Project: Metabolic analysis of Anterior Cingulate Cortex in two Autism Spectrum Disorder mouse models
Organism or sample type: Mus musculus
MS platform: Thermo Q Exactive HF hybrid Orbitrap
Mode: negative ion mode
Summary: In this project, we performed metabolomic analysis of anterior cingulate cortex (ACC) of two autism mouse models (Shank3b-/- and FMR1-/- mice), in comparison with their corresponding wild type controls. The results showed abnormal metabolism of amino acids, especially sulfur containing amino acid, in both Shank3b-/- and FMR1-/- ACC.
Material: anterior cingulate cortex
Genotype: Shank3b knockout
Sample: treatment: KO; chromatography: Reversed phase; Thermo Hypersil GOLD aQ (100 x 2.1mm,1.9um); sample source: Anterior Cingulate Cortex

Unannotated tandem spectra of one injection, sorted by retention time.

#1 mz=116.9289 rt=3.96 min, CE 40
99.9261 [34]
100.9261 [2]
116.9289 [100]

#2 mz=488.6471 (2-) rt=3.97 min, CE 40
133.8967 [87]
149.1282 [91]
158.2616 [86]
214.6596 [100]
225.0300 [98]
309.9163 [96]
737.9966 [91]
930.9337 [88]

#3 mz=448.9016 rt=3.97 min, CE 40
60.0806 [49]
65.9344 [38]
156.1600 [48]
172.9487 [71]
180.0097 [46]
209.2028 [43]
256.7829 [49]
302.2932 [100]
302.8808 [59]
346.8665 [46]

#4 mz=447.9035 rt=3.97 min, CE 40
85.9534 [93]
166.9302 [94]
248.2598 [92]
257.8950 [86]
305.2346 [86]
392.0602 [90]
396.3932 [87]
406.8067 [92]
437.2144 [100]

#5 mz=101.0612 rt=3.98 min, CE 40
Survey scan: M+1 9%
99.9263 [50]
100.9263 [29]
100.9341 [15]
101.0246 [5]
101.0611 [100]

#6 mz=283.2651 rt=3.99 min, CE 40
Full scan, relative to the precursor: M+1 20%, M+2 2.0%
174.1426 [1]
283.2652 [100]

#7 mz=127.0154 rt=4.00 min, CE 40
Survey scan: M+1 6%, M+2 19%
66.0825 [95]
78.2287 [95]
85.8634 [100]

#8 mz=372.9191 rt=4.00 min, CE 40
59.0140 [100]
65.0688 [20]
115.9211 [25]
174.9338 [21]
194.9666 [22]
236.9746 [25]
295.7443 [21]

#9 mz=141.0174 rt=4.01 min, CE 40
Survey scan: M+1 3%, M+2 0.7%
59.0141 [100]
119.8881 [10]
129.8283 [10]

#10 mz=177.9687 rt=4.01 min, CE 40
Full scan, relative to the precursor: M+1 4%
59.0141 [100]
90.9240 [4]
91.9316 [3]
133.9786 [1]
151.9530 [3]
159.0303 [1]

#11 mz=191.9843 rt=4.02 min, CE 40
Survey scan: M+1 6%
59.0140 [100]
65.1884 [2]
77.7606 [2]
90.9241 [2]
107.9268 [8]

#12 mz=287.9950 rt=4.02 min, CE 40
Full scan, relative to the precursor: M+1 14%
50.4921 [5]
50.9618 [6]
57.4852 [6]
59.0140 [100]
102.3302 [6]
122.4499 [7]
145.6968 [6]
227.9723 [9]

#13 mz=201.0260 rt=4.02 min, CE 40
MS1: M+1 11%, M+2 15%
59.0141 [100]
64.0592 [1]
99.9262 [36]
100.9262 [2]
157.0359 [4]
158.8936 [7]
159.0155 [2]
159.8942 [5]
201.0264 [13]

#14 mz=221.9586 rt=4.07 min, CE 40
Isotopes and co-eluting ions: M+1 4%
59.0140 [100]
90.8973 [9]
118.9894 [10]
177.9689 [44]

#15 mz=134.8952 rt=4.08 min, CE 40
92.0258 [1]
99.9264 [5]
107.0509 [1]
134.8951 [100]

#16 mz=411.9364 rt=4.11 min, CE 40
59.0140 [100]
99.9261 [15]
213.0730 [10]
233.8680 [12]
234.9767 [20]
235.9740 [55]
302.3060 [12]
341.7009 [11]
357.7011 [11]

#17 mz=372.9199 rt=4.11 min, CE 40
59.0141 [100]
115.9203 [23]
174.9339 [26]
236.9747 [20]
283.0999 [19]
302.3089 [24]

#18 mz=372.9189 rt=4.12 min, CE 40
51.0517 [16]
59.0139 [100]
115.9213 [25]
174.9356 [24]
193.9653 [20]
203.7788 [21]
236.9719 [22]

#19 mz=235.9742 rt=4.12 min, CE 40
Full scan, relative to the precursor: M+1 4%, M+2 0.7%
59.0140 [100]
60.0175 [2]
191.9846 [9]
208.9508 [3]
235.9742 [5]

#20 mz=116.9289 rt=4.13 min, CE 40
99.9261 [34]
100.9263 [2]
116.9289 [100]

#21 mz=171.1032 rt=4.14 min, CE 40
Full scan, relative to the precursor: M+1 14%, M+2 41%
127.1136 [8]
171.1032 [100]

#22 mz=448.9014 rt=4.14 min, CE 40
59.0533 [55]
129.1205 [70]
302.3014 [100]
346.8692 [86]

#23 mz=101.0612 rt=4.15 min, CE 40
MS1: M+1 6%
54.9268 [4]
101.0612 [100]

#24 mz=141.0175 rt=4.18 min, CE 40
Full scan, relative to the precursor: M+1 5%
59.0140 [100]
83.4545 [12]

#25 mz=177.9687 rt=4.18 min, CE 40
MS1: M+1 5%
58.9726 [1]
59.0141 [100]
90.1271 [1]
90.9240 [4]
91.9215 [2]
91.9317 [2]
108.9241 [1]
150.9352 [2]
151.9526 [2]
175.9536 [1]
177.9688 [3]

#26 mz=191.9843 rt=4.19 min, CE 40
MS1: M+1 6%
59.0141 [100]
66.9384 [2]
90.9239 [3]
107.9264 [6]
150.9341 [2]
157.9351 [2]
174.8993 [2]

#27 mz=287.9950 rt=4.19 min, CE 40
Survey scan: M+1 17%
59.0140 [100]
61.3027 [6]
88.5724 [6]
101.1338 [8]
227.9741 [7]

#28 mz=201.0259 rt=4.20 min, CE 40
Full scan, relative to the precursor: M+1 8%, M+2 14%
54.0387 [1]
54.9268 [2]
59.0141 [100]
62.9857 [2]
99.9261 [38]
100.9258 [2]
116.9294 [2]
143.9902 [1]
146.9608 [2]
157.0362 [5]
158.8938 [8]
159.0152 [2]
159.8945 [7]
201.0263 [14]

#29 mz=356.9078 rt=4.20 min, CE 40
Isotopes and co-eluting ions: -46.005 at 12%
59.0142 [100]
89.0866 [64]
135.9576 [71]
148.0595 [69]
289.3382 [70]

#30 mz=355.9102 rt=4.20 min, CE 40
51.7991 [55]
59.0139 [100]
64.1231 [58]
86.3576 [55]
90.4966 [56]
177.9694 [60]
184.2531 [65]

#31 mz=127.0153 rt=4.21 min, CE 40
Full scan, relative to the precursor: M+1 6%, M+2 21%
58.2743 [78]
114.1719 [100]

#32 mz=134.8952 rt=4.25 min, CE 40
99.9263 [5]
127.0374 [1]
134.8951 [100]

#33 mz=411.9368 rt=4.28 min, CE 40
59.0141 [100]
78.9593 [9]
99.9265 [15]
132.1078 [14]
235.9745 [59]
319.2638 [13]

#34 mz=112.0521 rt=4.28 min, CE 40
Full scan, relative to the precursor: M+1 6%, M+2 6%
112.0520 [100]

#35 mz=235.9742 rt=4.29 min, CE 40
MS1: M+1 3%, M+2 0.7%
59.0140 [100]
60.0174 [2]
191.9845 [8]
208.9508 [3]
235.9744 [5]

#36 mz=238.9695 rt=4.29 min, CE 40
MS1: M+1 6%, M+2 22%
59.0141 [100]
61.0182 [4]
97.9077 [2]
116.9290 [57]
117.9295 [2]
142.9255 [19]
152.9332 [3]
176.8956 [11]
194.9064 [43]
194.9802 [3]
195.9066 [6]
209.8699 [2]
211.9464 [5]
220.9034 [7]
238.9709 [4]

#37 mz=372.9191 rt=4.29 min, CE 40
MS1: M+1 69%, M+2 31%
59.0141 [100]
115.9209 [25]
236.9706 [25]

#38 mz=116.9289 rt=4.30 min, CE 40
99.9261 [34]
100.9262 [1]
116.9289 [100]

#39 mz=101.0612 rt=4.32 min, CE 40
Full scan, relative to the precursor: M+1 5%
99.9261 [35]
100.9261 [34]
100.9339 [11]
101.0612 [100]

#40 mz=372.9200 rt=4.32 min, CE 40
59.0141 [100]
60.9329 [15]
81.9396 [19]
98.1141 [17]
101.1287 [21]
174.9344 [18]
286.0752 [20]
287.9221 [16]
323.9099 [19]
336.8031 [19]
